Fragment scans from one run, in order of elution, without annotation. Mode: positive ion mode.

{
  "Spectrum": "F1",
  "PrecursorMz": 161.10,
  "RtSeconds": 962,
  "ions": [[72.9372, 114], [84.9607, 61], [104.0493, 136], [105.0691, 68], [118.0440, 145], [119.0833, 218], [133.0618, 999], [145.0788, 160], [146.0829, 483], [161.0963, 600]]
}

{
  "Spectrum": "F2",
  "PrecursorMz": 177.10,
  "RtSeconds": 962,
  "ions": [[57.9346, 121], [59.9263, 164], [65.0426, 227], [94.8996, 999], [131.0775, 282], [135.9243, 770], [149.0244, 439]]
}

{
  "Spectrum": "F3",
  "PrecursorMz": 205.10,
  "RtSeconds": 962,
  "ions": [[117.9607, 356], [123.0840, 681], [146.0580, 198], [149.0242, 999], [187.1108, 336]]
}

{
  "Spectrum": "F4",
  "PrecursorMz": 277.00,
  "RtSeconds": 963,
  "ions": [[91.0572, 439], [93.0725, 999], [104.1091, 117], [119.0830, 251], [129.8763, 524], [131.0831, 132], [199.0275, 325]]
}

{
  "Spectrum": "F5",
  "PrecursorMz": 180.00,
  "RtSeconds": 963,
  "ions": [[70.0644, 391], [73.0312, 999], [138.9685, 827]]
}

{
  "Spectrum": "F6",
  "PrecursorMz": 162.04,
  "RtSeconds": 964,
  "ions": [[70.0639, 106], [72.0430, 48], [73.0272, 999], [116.0654, 167], [116.0728, 186], [144.0628, 34], [145.0811, 34], [146.0940, 70]]
}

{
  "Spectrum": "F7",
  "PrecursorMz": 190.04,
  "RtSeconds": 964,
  "ions": [[172.0363, 999]]
}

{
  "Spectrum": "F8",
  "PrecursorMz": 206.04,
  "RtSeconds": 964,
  "ions": [[73.0258, 476], [160.0936, 999]]
}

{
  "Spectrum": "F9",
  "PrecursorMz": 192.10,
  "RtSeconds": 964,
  "ions": [[106.0733, 999]]
}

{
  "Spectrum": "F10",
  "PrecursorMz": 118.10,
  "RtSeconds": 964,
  "ions": [[56.0502, 40], [58.0648, 999], [59.0731, 257], [59.9296, 141], [61.9268, 73], [71.9282, 137], [72.9365, 130], [76.9329, 197]]
}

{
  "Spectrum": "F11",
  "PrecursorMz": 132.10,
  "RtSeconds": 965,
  "ions": [[61.9276, 79], [62.9280, 999], [90.9021, 71], [90.9399, 32], [103.9538, 354]]
}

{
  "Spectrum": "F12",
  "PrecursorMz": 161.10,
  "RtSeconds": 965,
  "ions": [[57.9361, 232], [91.0515, 437], [105.0725, 521], [118.0412, 166], [119.0841, 999], [132.9008, 352], [133.0612, 235], [146.0860, 860]]
}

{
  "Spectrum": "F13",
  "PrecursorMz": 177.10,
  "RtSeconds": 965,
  "ions": [[59.9296, 31], [91.0552, 170], [94.9003, 816], [98.9570, 79], [121.0261, 130], [135.1190, 92], [135.9294, 999], [149.0180, 928]]
}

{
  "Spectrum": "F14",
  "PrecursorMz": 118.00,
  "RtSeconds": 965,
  "ions": [[58.0654, 999], [59.0732, 395], [59.0906, 114], [59.9306, 103], [61.9275, 152], [72.9367, 141], [76.9320, 308], [89.9405, 78]]
}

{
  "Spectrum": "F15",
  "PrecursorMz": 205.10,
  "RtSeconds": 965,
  "ions": [[123.0761, 976], [127.0587, 461], [149.0205, 999]]
}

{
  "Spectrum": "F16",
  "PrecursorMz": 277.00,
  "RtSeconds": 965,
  "ions": [[57.0709, 123], [79.0541, 290], [91.0531, 622], [156.9763, 817], [174.9655, 862], [235.1700, 999]]
}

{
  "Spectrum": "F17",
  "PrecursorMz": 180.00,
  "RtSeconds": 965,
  "ions": [[59.0483, 999], [108.0772, 676]]
}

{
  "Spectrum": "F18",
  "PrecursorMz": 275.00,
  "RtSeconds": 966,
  "ions": [[69.0677, 178], [85.0973, 594], [85.1028, 198], [107.0676, 999], [217.1231, 316]]
}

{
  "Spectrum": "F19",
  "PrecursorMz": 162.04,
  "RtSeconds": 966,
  "ions": [[57.9355, 108], [70.0659, 180], [73.0290, 999], [88.0752, 133], [116.0726, 699], [132.0831, 163], [134.0742, 99], [144.0699, 102], [146.0979, 189], [147.0946, 207]]
}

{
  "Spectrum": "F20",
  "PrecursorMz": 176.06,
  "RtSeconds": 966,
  "ions": [[146.0957, 999]]
}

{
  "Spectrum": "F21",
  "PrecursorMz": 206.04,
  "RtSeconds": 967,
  "ions": [[206.0969, 999]]
}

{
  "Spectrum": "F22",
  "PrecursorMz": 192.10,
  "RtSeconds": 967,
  "ions": [[119.0493, 999]]
}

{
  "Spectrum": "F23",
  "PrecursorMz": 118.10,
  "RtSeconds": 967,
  "ions": [[58.0653, 999], [59.0726, 266], [59.9285, 111], [61.9278, 86], [71.9265, 76], [72.9338, 44], [76.9320, 188], [89.9442, 49]]
}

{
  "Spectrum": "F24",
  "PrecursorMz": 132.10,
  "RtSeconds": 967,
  "ions": [[61.9285, 41], [62.9284, 999], [90.8992, 106], [103.9524, 61], [103.9625, 104]]
}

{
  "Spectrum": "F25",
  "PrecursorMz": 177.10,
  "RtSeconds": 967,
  "ions": [[57.9331, 106], [65.0387, 187], [77.0427, 122], [91.0518, 200], [93.0362, 179], [94.9001, 612], [121.0273, 102], [135.9271, 981], [149.0224, 999], [159.1078, 117]]
}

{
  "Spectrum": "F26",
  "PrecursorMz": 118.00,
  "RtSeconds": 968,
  "ions": [[55.9319, 103], [57.9334, 88], [58.0655, 999], [59.0735, 280], [59.9301, 169], [61.9286, 91], [72.9363, 140], [76.9322, 109]]
}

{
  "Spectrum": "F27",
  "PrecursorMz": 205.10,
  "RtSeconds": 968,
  "ions": [[91.0570, 368], [93.0693, 93], [109.1028, 402], [123.0786, 587], [145.1022, 887], [149.0202, 999]]
}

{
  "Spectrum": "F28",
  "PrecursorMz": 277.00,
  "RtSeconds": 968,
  "ions": [[57.0696, 234], [67.0610, 254], [178.9598, 830], [217.1922, 229], [259.1183, 999]]
}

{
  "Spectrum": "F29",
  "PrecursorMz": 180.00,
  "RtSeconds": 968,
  "ions": [[120.0834, 999], [134.1007, 528], [162.0979, 871]]
}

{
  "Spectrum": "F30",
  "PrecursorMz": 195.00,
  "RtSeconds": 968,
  "ions": [[65.0387, 81], [77.0396, 384], [79.0556, 60], [93.0316, 154], [95.0479, 860], [121.0291, 413], [121.0630, 167], [149.0594, 228], [163.0745, 247], [167.0711, 999]]
}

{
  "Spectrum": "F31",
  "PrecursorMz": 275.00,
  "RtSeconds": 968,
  "ions": [[71.0850, 263], [160.9686, 263], [173.1335, 546], [215.8639, 915], [257.1781, 999]]
}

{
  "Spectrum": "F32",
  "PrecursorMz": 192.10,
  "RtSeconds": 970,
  "ions": [[192.0978, 999]]
}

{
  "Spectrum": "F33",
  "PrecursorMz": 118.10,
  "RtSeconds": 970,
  "ions": [[55.9370, 33], [56.0508, 33], [58.0649, 999], [59.0728, 286], [59.9290, 213], [61.9273, 133], [72.9355, 145], [76.9327, 130], [89.9346, 56]]
}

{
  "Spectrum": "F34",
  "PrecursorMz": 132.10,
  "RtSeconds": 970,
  "ions": [[62.9290, 999], [90.9030, 168], [90.9380, 62], [103.9553, 331]]
}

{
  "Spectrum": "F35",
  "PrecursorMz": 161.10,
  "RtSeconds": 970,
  "ions": [[67.0567, 83], [77.0402, 537], [91.0498, 97], [91.0639, 389], [128.0639, 346], [133.0652, 999], [146.0877, 370]]
}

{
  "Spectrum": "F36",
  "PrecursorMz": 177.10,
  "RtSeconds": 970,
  "ions": [[59.9291, 117], [65.0393, 247], [91.0572, 396], [94.8991, 484], [94.9099, 147], [98.9647, 113], [135.9247, 999], [149.0233, 636], [159.1209, 48]]
}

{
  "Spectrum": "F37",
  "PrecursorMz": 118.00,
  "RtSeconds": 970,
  "ions": [[55.9327, 96], [58.0653, 999], [58.9421, 46], [59.0733, 385], [59.9312, 118], [61.9285, 66], [71.9288, 96], [72.9375, 155], [76.9325, 152], [89.9403, 115]]
}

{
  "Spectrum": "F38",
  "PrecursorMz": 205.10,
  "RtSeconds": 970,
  "ions": [[123.0780, 999], [123.0847, 305], [149.0205, 336]]
}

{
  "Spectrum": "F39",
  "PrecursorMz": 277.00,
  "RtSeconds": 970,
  "ions": [[55.0566, 167], [79.0510, 999], [81.0680, 202], [235.1733, 345]]
}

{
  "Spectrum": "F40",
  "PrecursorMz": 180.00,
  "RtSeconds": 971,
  "ions": [[134.0890, 999], [162.0490, 549]]
}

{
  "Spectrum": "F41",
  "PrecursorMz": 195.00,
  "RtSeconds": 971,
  "ions": [[65.0375, 90], [77.0383, 493], [93.0324, 94], [95.0480, 945], [121.0273, 533], [121.0642, 166], [149.0544, 319], [149.0655, 216], [163.0729, 325], [167.0677, 999]]
}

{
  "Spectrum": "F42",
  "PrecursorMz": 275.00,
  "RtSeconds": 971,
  "ions": [[73.0282, 286], [98.9718, 999], [107.0708, 346], [127.8651, 757], [172.9874, 440], [212.1661, 487]]
}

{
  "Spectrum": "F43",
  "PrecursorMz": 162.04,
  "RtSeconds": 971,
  "ions": [[57.9332, 45], [70.0656, 49], [73.0278, 999], [98.9630, 117], [99.9749, 147], [116.0692, 525], [144.0646, 247], [146.0986, 124]]
}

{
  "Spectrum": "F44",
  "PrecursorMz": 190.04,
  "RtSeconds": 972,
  "ions": [[157.9737, 999]]
}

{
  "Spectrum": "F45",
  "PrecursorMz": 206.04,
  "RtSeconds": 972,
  "ions": [[150.0286, 999]]
}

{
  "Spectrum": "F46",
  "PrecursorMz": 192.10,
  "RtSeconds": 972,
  "ions": [[192.0784, 999], [192.0872, 666]]
}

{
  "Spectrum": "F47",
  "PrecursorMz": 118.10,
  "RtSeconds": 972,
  "ions": [[57.9342, 156], [58.0647, 999], [58.9405, 36], [59.0738, 284], [59.9313, 91], [61.9257, 87], [72.9377, 161], [76.9328, 175], [89.9393, 45]]
}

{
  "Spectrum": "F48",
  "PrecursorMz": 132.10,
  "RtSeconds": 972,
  "ions": [[61.9270, 168], [62.9282, 999], [71.9278, 77], [72.9352, 117], [97.9319, 120], [103.9574, 577]]
}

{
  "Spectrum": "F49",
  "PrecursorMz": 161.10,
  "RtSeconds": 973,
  "ions": [[77.0353, 558], [91.0558, 243], [114.9565, 409], [131.0661, 291], [133.0622, 954], [145.0778, 153], [146.0818, 999], [161.0962, 807]]
}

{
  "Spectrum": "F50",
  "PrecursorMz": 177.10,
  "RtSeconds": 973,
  "ions": [[57.9356, 84], [65.0399, 148], [94.9002, 435], [121.0294, 283], [128.9648, 125], [131.0830, 42], [135.9251, 999], [149.0221, 543]]
}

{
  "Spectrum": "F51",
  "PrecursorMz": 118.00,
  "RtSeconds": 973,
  "ions": [[58.0656, 999], [59.0733, 313], [59.9297, 156], [61.9283, 109], [71.9383, 88], [72.9376, 222], [76.9324, 278], [98.9634, 52]]
}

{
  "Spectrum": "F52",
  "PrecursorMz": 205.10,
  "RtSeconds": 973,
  "ions": [[81.0724, 122], [117.9588, 220], [123.0782, 999], [149.0241, 247]]
}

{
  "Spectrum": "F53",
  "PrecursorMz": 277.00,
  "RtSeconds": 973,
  "ions": [[79.0529, 543], [93.0670, 589], [119.0838, 999], [133.1036, 704]]
}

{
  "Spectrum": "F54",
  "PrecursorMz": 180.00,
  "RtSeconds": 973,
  "ions": [[137.0564, 999]]
}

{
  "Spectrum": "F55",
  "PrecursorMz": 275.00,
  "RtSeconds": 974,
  "ions": [[89.0646, 360], [91.0531, 243], [93.0673, 368], [133.9305, 295], [136.9251, 596], [141.0654, 605], [171.1036, 999], [186.0819, 694], [233.1904, 583]]
}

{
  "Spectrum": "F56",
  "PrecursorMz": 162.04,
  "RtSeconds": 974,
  "ions": [[58.9445, 48], [70.0632, 35], [70.0685, 52], [73.0278, 999], [98.9599, 103], [115.9613, 45], [116.0721, 393], [146.0973, 413]]
}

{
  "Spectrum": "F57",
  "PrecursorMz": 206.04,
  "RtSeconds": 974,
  "ions": [[67.0541, 377], [73.0252, 196], [81.0711, 207], [95.0823, 224], [116.9492, 373], [117.9548, 999], [118.9628, 627], [122.9781, 765], [148.9766, 421], [160.0875, 436]]
}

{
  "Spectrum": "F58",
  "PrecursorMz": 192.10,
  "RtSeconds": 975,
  "ions": [[127.0039, 999]]
}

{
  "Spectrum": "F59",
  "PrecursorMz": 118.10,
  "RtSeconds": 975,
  "ions": [[58.0653, 999], [59.0743, 215], [59.9302, 91], [61.9261, 81], [71.9305, 35], [72.9378, 163], [76.9325, 122]]
}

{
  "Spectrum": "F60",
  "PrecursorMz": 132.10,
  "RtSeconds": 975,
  "ions": [[61.9277, 71], [62.9285, 999], [72.9354, 38], [90.9031, 107], [102.9516, 61], [103.9569, 299]]
}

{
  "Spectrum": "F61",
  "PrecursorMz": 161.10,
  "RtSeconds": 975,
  "ions": [[91.0534, 430], [105.0784, 308], [117.0759, 81], [119.0845, 328], [133.0637, 264], [145.0727, 724], [146.0822, 999]]
}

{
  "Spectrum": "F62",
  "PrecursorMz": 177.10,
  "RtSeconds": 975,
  "ions": [[57.9369, 71], [59.0516, 95], [65.0364, 299], [94.9008, 999], [121.0348, 340], [135.9249, 653], [149.0172, 76], [149.0257, 487]]
}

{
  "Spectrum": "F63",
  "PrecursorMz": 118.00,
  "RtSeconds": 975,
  "ions": [[58.0651, 999], [59.0725, 332], [59.9284, 121], [61.9281, 87], [71.9272, 53], [72.9360, 100], [76.9319, 142]]
}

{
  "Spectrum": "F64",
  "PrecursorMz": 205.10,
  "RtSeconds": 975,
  "ions": [[123.0808, 605], [129.0659, 465], [145.9781, 494], [149.0176, 999]]
}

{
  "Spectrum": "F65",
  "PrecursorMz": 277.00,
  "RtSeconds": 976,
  "ions": [[95.0871, 209], [119.0875, 935], [135.9194, 999]]
}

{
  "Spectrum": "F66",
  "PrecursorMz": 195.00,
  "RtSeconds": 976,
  "ions": [[65.0372, 107], [77.0397, 539], [93.0294, 68], [95.0498, 999], [121.0280, 298], [121.0635, 59], [123.0781, 98], [139.0346, 84], [149.0625, 422], [167.0726, 839]]
}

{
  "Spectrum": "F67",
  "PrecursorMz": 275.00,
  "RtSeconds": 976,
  "ions": [[57.0672, 368], [83.0840, 999], [95.0864, 238], [135.0740, 425], [193.1284, 508], [204.9968, 174], [257.1807, 781]]
}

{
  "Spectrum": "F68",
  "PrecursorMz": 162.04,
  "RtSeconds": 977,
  "ions": [[57.9349, 64], [70.0645, 94], [72.0436, 36], [73.0274, 999], [98.9604, 70], [115.9628, 106], [116.0719, 858], [146.0926, 135], [146.0998, 68], [147.1074, 306]]
}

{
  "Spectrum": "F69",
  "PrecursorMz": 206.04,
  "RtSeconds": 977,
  "ions": [[55.0534, 220], [57.9376, 316], [67.0520, 309], [73.0292, 521], [79.0512, 155], [89.9618, 165], [100.9520, 321], [136.9947, 340], [148.9740, 999], [153.0217, 395]]
}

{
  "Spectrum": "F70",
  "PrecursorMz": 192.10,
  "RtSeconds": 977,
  "ions": [[122.1081, 999], [148.1124, 734]]
}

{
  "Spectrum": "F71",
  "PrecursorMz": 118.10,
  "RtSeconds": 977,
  "ions": [[55.9337, 94], [57.9296, 36], [58.0646, 999], [58.8935, 48], [59.0731, 280], [59.9294, 127], [72.9348, 87], [76.9315, 206]]
}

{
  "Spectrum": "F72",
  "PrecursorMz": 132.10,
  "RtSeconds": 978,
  "ions": [[61.9288, 65], [62.9286, 999], [63.9260, 73], [90.9045, 122], [90.9382, 52], [102.9552, 129], [103.9557, 429]]
}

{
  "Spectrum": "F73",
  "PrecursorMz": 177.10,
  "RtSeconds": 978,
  "ions": [[65.0379, 172], [91.0546, 272], [94.8994, 589], [98.9621, 212], [100.9598, 143], [135.9202, 884], [135.9280, 788], [149.0212, 999], [149.0303, 261], [177.0999, 284]]
}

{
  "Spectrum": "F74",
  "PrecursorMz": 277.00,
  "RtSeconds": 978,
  "ions": [[277.0740, 190], [277.0963, 285], [277.1116, 380], [277.1373, 714], [277.1457, 95], [277.1801, 999], [277.2221, 380]]
}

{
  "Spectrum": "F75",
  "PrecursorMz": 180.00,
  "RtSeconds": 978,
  "ions": [[108.0805, 999]]
}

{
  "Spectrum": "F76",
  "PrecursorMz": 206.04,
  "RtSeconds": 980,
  "ions": [[55.0546, 446], [57.9347, 343], [74.9391, 390], [100.9559, 453], [122.9729, 999], [124.9876, 671], [136.9910, 351], [148.9774, 916], [150.0285, 736], [153.0145, 557]]
}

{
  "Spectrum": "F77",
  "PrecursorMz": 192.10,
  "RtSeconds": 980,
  "ions": [[73.0269, 999]]
}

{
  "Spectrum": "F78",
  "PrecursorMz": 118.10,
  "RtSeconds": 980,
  "ions": [[58.0645, 999], [59.0738, 327], [59.9296, 122], [61.9266, 283], [71.9296, 63], [76.9333, 33], [89.9376, 78]]
}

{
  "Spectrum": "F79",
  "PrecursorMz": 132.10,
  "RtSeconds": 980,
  "ions": [[61.9278, 44], [62.9279, 999], [63.9272, 38], [86.0965, 66], [90.9029, 45], [103.9540, 146], [103.9649, 32]]
}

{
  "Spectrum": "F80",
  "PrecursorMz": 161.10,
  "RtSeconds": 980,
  "ions": [[57.9358, 97], [91.0552, 262], [118.0338, 138], [119.0862, 139], [127.0539, 191], [133.0632, 522], [133.1002, 244], [145.0637, 204], [146.0868, 312], [161.0997, 999]]
}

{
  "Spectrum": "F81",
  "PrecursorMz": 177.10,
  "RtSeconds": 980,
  "ions": [[57.9352, 153], [65.0366, 195], [77.0370, 35], [91.0530, 288], [94.9013, 598], [98.9590, 220], [121.0285, 332], [125.1439, 180], [135.9258, 999], [149.0214, 815]]
}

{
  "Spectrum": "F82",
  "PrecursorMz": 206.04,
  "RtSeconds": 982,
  "ions": [[57.9333, 999], [73.0320, 841]]
}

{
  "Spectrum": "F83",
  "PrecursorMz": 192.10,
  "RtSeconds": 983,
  "ions": [[146.1016, 999]]
}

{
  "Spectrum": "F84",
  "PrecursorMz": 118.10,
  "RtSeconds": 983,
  "ions": [[57.9320, 40], [58.0654, 999], [59.0726, 435], [59.9301, 294], [61.9277, 91], [72.9383, 242], [76.9336, 163], [98.9628, 35]]
}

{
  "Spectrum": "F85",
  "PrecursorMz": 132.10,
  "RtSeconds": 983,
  "ions": [[55.9353, 35], [62.9288, 999], [90.9039, 113], [103.9534, 355]]
}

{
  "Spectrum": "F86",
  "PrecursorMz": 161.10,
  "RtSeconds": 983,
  "ions": [[79.0511, 488], [91.0573, 874], [105.0692, 188], [118.0594, 796], [119.0847, 999], [127.0566, 619], [131.0477, 629], [133.0644, 634], [133.1006, 423], [145.0767, 551]]
}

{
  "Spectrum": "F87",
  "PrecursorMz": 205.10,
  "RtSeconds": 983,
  "ions": [[67.0534, 70], [81.0707, 232], [117.9644, 186], [121.0288, 189], [123.0777, 999], [149.0295, 419]]
}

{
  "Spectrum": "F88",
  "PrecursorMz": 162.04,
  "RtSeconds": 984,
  "ions": [[57.9396, 47], [70.0636, 231], [73.0300, 999], [98.9609, 152], [101.9377, 62], [116.0733, 753], [117.0537, 66]]
}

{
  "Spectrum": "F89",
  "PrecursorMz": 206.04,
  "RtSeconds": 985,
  "ions": [[206.1165, 999]]
}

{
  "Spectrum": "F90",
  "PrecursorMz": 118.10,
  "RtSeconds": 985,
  "ions": [[58.0654, 999], [59.0734, 287], [59.9300, 142], [61.9293, 74], [72.9363, 120], [76.9325, 83], [89.9407, 51]]
}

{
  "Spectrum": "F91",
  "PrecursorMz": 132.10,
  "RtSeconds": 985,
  "ions": [[61.9249, 49], [62.9278, 999], [86.0938, 96], [90.9003, 59], [102.9533, 126], [103.9534, 345]]
}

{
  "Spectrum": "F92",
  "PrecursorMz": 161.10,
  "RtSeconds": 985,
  "ions": [[77.0377, 130], [79.0553, 132], [89.0405, 210], [91.0543, 213], [115.9415, 80], [133.0616, 214], [133.0743, 86], [146.0820, 610], [161.0991, 999]]
}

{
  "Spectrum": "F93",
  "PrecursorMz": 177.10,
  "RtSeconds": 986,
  "ions": [[65.0374, 73], [91.0518, 115], [93.0702, 131], [94.8972, 579], [100.9581, 61], [131.0798, 104], [135.9268, 999], [149.0182, 298], [149.0310, 166], [159.1103, 114]]
}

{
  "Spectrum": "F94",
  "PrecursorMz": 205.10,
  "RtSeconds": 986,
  "ions": [[67.0522, 176], [91.0524, 46], [93.0707, 184], [118.0608, 208], [121.0301, 263], [123.0783, 999], [149.0241, 350], [205.1015, 274]]
}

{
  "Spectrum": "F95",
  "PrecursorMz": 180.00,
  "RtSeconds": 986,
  "ions": [[73.0276, 999]]
}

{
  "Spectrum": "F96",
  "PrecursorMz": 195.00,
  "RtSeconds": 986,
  "ions": [[65.0375, 101], [77.0379, 286], [95.0486, 999], [121.0285, 570], [123.0813, 104], [139.0425, 92], [139.0750, 110], [149.0620, 463], [167.0691, 926], [177.1251, 275]]
}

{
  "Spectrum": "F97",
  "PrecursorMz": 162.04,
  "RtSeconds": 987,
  "ions": [[57.9351, 91], [59.9275, 69], [70.0609, 100], [73.0279, 999], [115.9713, 96], [116.0652, 292], [116.0738, 493], [132.0773, 34], [147.1002, 289]]
}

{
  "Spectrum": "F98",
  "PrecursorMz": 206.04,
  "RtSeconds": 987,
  "ions": [[59.9319, 999]]
}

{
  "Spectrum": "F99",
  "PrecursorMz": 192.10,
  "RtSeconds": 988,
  "ions": [[192.1109, 666], [192.1505, 999]]
}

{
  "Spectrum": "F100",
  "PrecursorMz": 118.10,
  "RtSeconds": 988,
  "ions": [[55.9357, 66], [58.0655, 999], [59.0725, 332], [59.9303, 156], [61.9277, 83], [72.9339, 61], [72.9411, 55], [76.9311, 184], [89.9360, 136]]
}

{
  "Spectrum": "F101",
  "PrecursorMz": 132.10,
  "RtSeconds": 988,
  "ions": [[61.9266, 220], [62.9284, 999], [72.9349, 49], [90.9022, 472], [102.9580, 59], [103.9550, 283]]
}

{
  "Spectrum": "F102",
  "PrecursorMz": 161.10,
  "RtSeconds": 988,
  "ions": [[91.0505, 302], [105.0717, 259], [115.0512, 136], [119.0877, 276], [133.0645, 999], [146.0826, 420], [161.1036, 481]]
}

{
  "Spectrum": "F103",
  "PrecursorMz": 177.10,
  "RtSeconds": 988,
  "ions": [[57.9321, 155], [59.9313, 63], [65.0412, 98], [94.8993, 819], [100.9555, 82], [131.0872, 186], [135.9243, 933], [149.0221, 999]]
}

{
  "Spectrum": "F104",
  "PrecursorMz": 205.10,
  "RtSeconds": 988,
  "ions": [[65.0384, 155], [117.9635, 105], [123.0755, 320], [123.0841, 641], [146.0700, 465], [149.0254, 999], [149.0354, 353]]
}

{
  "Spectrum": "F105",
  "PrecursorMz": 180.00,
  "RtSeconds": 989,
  "ions": [[96.9427, 999]]
}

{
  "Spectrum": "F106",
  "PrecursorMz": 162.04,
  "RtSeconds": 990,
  "ions": [[57.9374, 128], [58.9425, 76], [70.0653, 268], [73.0271, 999], [88.0772, 140], [98.9639, 165], [116.0687, 744], [131.0691, 76], [132.0762, 76], [146.0970, 161]]
}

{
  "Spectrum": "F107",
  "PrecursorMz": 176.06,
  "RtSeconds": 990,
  "ions": [[93.9015, 668], [118.0760, 999], [133.9263, 798], [134.9295, 267], [146.0970, 556], [147.1045, 836], [158.0427, 578], [161.1221, 584]]
}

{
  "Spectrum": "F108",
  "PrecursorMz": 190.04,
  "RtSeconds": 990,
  "ions": [[117.9533, 999]]
}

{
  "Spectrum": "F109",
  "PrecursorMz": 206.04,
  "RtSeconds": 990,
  "ions": [[206.0954, 999]]
}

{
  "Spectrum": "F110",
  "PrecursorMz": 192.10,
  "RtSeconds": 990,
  "ions": [[115.0502, 999]]
}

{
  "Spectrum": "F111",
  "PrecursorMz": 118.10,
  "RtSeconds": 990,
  "ions": [[57.9330, 42], [58.0653, 999], [58.9414, 32], [59.0723, 388], [59.9284, 135], [61.9298, 132], [72.9365, 162], [76.9329, 160], [89.9358, 98]]
}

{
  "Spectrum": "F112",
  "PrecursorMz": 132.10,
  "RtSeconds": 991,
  "ions": [[61.9272, 72], [62.9282, 999], [73.9362, 39], [90.9025, 174], [90.9305, 43], [103.9553, 422]]
}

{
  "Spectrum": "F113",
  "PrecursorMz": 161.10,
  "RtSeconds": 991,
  "ions": [[91.0513, 559], [115.0592, 97], [117.0688, 390], [118.0445, 98], [119.0851, 295], [133.0646, 999], [133.1051, 520], [145.0700, 217]]
}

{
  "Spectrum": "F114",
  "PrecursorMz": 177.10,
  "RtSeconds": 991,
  "ions": [[57.9320, 52], [59.9377, 53], [65.0393, 111], [91.0514, 197], [94.8975, 461], [100.9524, 69], [119.0481, 38], [135.9263, 999], [149.0231, 725], [159.1157, 195]]
}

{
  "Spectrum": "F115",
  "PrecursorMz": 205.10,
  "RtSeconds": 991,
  "ions": [[77.0388, 119], [93.0669, 131], [123.0805, 999], [149.0241, 702]]
}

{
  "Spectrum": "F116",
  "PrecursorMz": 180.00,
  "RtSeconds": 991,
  "ions": [[108.0838, 999]]
}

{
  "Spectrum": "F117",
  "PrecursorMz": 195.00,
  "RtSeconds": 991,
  "ions": [[65.0365, 107], [77.0379, 421], [89.0585, 72], [91.0557, 90], [95.0472, 914], [121.0276, 811], [149.0591, 327], [163.0717, 206], [163.0806, 73], [167.0695, 999]]
}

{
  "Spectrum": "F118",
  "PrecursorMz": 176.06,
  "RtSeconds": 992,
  "ions": [[93.8982, 999], [117.0713, 223]]
}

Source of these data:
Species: Mus musculus
Mass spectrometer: ABI Sciex 5600 TripleTOF
Genotype: Ahr heterozygous (Ahr+/-)
Material: serum
Treatment: none (chow diet)
This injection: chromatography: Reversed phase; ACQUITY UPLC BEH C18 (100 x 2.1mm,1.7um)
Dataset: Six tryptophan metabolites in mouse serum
